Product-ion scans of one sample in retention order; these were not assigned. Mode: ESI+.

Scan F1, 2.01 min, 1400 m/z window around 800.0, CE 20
* 132.1144/1000
* 136.0717/532

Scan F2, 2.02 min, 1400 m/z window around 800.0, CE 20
* 132.1128/1000
* 136.0730/662

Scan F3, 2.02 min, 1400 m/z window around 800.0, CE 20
* 132.1033/130
* 132.1148/1000
* 136.0624/251
* 136.0731/480
* 226.1807/170

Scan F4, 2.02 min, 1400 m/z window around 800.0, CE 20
* 132.1140/1000
* 136.0638/124
* 136.0731/556

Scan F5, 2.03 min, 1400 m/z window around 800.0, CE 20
* 132.1145/1000
* 136.0726/418
* 136.0838/207

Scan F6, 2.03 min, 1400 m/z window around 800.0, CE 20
* 132.1140/1000
* 136.0749/727
* 226.1715/388

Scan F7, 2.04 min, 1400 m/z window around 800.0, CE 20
* 132.1152/1000
* 226.1786/451

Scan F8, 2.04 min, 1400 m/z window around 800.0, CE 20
* 132.1139/1000
* 136.0720/337
* 226.1836/262

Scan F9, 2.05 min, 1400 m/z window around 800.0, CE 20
* 132.1143/1000
* 226.1755/545

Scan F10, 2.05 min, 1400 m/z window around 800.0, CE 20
* 132.1139/1000
* 226.1650/191
* 226.1739/518

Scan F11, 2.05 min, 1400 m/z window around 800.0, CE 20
* 132.1123/924
* 132.1171/1000
* 226.1712/764
* 226.1848/611

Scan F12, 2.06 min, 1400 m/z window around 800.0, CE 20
* 132.1161/1000
* 226.1747/796

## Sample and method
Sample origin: Centella asiatica
MS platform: Waters Synapt-XS
Sample: material: callus; extract: methanol; method: HSS T3 C18 reversed phase, positive ESI, Synapt XS; callus colour: white; treatment: white fluorescent light; chromatography: Reversed phase; ACQUITY UPLC HSS T3 (150 x 2.1mm,1.8um)
Title: Reprogramming the metabolome of Centella asiatica (L.) Urban callus: Profiling of newly synthesized cryptic anthocyanins triggered by LED light exposure
